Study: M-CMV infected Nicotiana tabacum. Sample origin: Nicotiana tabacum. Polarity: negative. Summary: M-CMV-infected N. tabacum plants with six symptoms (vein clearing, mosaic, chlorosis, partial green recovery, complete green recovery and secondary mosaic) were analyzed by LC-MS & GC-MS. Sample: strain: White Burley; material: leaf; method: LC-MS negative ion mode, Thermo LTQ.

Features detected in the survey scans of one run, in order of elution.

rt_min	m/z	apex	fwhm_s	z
4.59	690.4	5.3e2	4	-
4.59	641.0	5.0e2	11	-
4.60	220.3	1.1e3	10	-
4.60	753.3	5.2e2	4	-
4.60	506.8	5.2e2	4	-
4.61	723.3	7.0e2	12	-
4.61	635.0	5.3e2	6	-
4.61	320.9	5.1e2	7	-
4.62	583.1	3.9e3	2	1
4.62	539.4	1.5e3	2	-
4.62	582.5	1.3e3	2	-
4.62	563.4	9.1e2	6	-
4.62	691.2	7.9e2	5	1
4.62	405.2	6.3e2	12	-
4.62	627.4	5.9e2	5	-
4.63	197.1	3.6e3	2	-
4.63	355.4	1.1e3	5	-
4.63	433.2	1.0e3	5	-
4.63	601.4	9.4e2	3	1
4.63	713.1	6.4e2	4	-
4.63	334.2	6.1e2	2	-
4.63	618.1	5.8e2	2	-
4.63	643.3	5.4e2	5	-
4.63	623.5	5.2e2	3	-
4.63	344.3	5.2e2	9	-
4.63	355.2	1.2e3	5	-
4.63	718.6	9.8e2	2	1
4.63	289.2	9.7e2	4	-
4.63	589.1	7.8e2	2	-
4.63	642.5	7.0e2	6	-
4.63	790.7	5.2e2	6	-
4.64	356.5	1.5e3	8	-
4.64	426.8	7.0e2	6	-
4.64	567.0	6.0e2	4	-
4.65	323.2	2.3e3	2	1
4.65	96.2	1.3e3	11	-
4.65	361.2	7.8e2	3	-
4.65	385.0	6.1e2	6	-
4.65	378.9	6.1e2	3	-
4.66	174.2	2.5e3	2	-
4.66	835.4	1.4e3	2	1
4.66	641.4	1.1e3	2	-
4.67	747.5	2.1e3	2	1
4.67	356.8	1.6e3	17	-
4.67	369.3	9.2e2	4	-
4.67	365.1	5.5e2	6	-
4.67	462.9	5.3e2	4	-
4.68	699.1	3.6e3	1	-
4.68	217.1	2.3e3	2	1
4.68	597.5	1.1e3	5	1
4.68	282.3	8.3e2	6	-
4.68	564.5	6.3e2	7	-
4.68	208.1	6.1e2	24	-
4.68	775.2	5.0e2	8	-
4.68	611.1	5.0e2	3	-
4.68	555.4	3.3e3	2	1
4.68	265.0	1.2e3	5	-
4.68	378.5	1.0e3	5	-
4.68	402.0	7.1e2	1	-
4.68	384.5	6.2e2	5	-
4.68	644.7	5.3e2	4	-
4.68	288.4	5.0e2	2	-
4.69	280.5	9.3e2	7	-
4.69	665.4	8.0e2	4	-
4.69	478.9	6.9e2	4	-
4.70	395.2	1.9e3	5	1
4.70	314.9	9.9e2	13	-
4.70	589.2	6.1e2	3	-
4.71	375.1	1.3e3	3	-
4.71	453.3	1.3e3	2	1
4.71	86.2	1.1e3	15	-
4.71	484.5	9.6e2	3	-
4.71	459.3	7.4e2	4	-
4.71	549.2	6.0e2	10	-
4.71	565.4	6.0e2	3	-
4.71	476.2	5.3e2	2	-
4.71	246.1	5.2e2	8	-
4.72	333.3	2.1e3	4	-
4.72	209.1	1.2e3	4	-
4.72	683.1	7.8e2	4	-
4.72	688.7	6.0e2	7	-
4.72	877.0	5.2e2	4	-
4.72	321.2	5.2e2	2	-
4.72	737.1	2.1e3	2	1
4.72	671.3	1.8e3	3	1
4.72	521.4	1.3e3	9	-
4.72	178.2	1.2e3	5	-
4.72	499.3	1.1e3	3	-
4.72	842.8	8.3e2	2	-
4.72	261.2	8.0e2	26	-
4.72	599.0	7.7e2	4	-
4.72	599.5	7.6e2	3	-
4.72	713.2	6.9e2	11	-
4.72	591.2	6.5e2	6	-
4.72	759.3	6.1e2	2	-
4.72	736.4	5.6e2	6	-
4.72	351.3	5.4e2	8	-
4.72	607.5	5.4e2	5	-
4.72	298.3	5.2e2	16	-
4.73	645.4	1.7e3	3	-
4.73	629.5	1.0e3	3	-
4.73	262.4	6.8e2	5	-
4.73	421.2	6.2e2	10	-
4.73	576.3	5.6e2	4	-
4.73	820.3	5.5e2	4	-
4.73	818.3	5.4e2	5	-
4.73	865.3	5.1e2	2	-
4.73	581.5	5.1e2	2	-
4.74	270.3	2.1e3	2	-
4.74	634.9	1.2e3	3	-
4.74	504.7	9.9e2	3	-
4.74	472.9	9.4e2	4	-
4.74	399.0	8.7e2	6	-
4.74	604.5	7.4e2	5	-
4.74	347.2	7.2e2	8	-
4.74	777.3	6.8e2	3	-
4.74	479.1	6.7e2	2	-
4.74	496.5	6.3e2	5	-
4.74	663.4	5.7e2	6	-
4.74	478.3	5.6e2	2	-
4.74	687.2	5.3e2	6	-
4.74	467.4	5.1e2	6	-
4.75	264.5	2.0e3	8	-
4.75	567.3	1.9e3	2	-
4.75	568.6	1.8e3	3	-
4.75	356.1	1.2e3	2	-
4.75	480.1	1.1e3	3	-
4.75	376.4	1.1e3	5	-
4.75	607.0	6.8e2	3	1
4.75	880.8	6.6e2	4	-
4.75	460.8	6.5e2	3	-
4.75	362.4	6.0e2	8	-
4.75	385.1	5.8e2	6	-
4.75	744.3	5.3e2	4	-
4.75	652.4	5.2e2	11	-
4.76	569.1	3.3e3	2	1
4.76	328.5	1.4e3	4	-
4.76	608.9	9.7e2	2	-
4.76	334.4	8.5e2	7	-
4.76	484.9	7.9e2	5	-
4.76	326.4	7.7e2	10	-
4.76	611.4	7.6e2	4	-
4.76	626.9	7.5e2	4	-
4.76	441.1	6.4e2	3	-
4.77	142.2	8.6e2	16	-
4.77	372.4	8.3e2	6	-
4.77	566.8	7.1e2	6	-
4.77	361.2	7.1e2	8	-
4.77	714.0	5.8e2	7	-
4.77	527.2	7.0e2	4	-
4.77	314.3	6.9e2	3	-
4.77	498.8	6.1e2	3	-
4.78	315.1	1.1e3	7	-
4.78	379.1	7.0e2	10	-
4.78	363.1	6.7e2	7	-
4.78	487.0	5.1e2	2	-
4.79	707.4	1.3e3	2	1
4.79	289.1	6.6e2	4	-
4.80	423.3	1.8e3	5	1
4.80	264.4	1.6e3	3	-
4.80	561.4	1.3e3	2	1
4.80	709.4	9.8e2	4	1
4.80	415.0	5.5e2	7	-
4.80	526.1	5.4e2	8	-
4.81	673.2	4.8e3	2	1
4.81	483.1	1.6e3	4	-
4.81	548.9	1.3e3	2	-
4.81	456.4	8.1e2	5	-
4.81	548.2	7.3e2	2	-
4.81	321.0	5.6e2	3	-
4.81	579.2	5.3e2	5	-
4.81	575.3	2.4e3	2	1
4.81	420.9	7.1e2	7	-
4.81	522.4	5.7e2	12	-
4.81	350.6	5.5e2	12	-
4.81	459.1	5.4e2	3	-
4.82	396.1	1.7e3	2	-
4.82	265.0	1.3e3	7	-
4.82	388.7	6.7e2	3	-
4.82	517.2	6.3e2	14	-
4.82	404.5	6.0e2	3	-
4.82	583.2	5.0e2	4	-
4.82	592.3	5.0e2	4	-
4.83	469.3	7.8e2	5	-
4.84	835.0	1.6e3	3	-
4.84	507.0	8.7e2	3	-
4.84	671.4	6.8e2	8	-
4.84	819.6	6.4e2	4	-
4.84	387.4	5.2e2	3	-
4.85	299.3	1.1e3	3	-
4.85	364.6	7.6e2	10	-
4.85	362.7	6.4e2	4	-
4.85	523.4	5.9e2	4	-
4.85	655.0	5.5e2	9	-
4.85	617.3	5.4e2	4	-
4.85	304.4	4.9e2	3	-
4.86	501.3	3.1e3	2	-
4.86	645.5	2.4e3	2	-
4.86	160.2	1.2e3	12	-
4.86	291.2	1.1e3	3	-
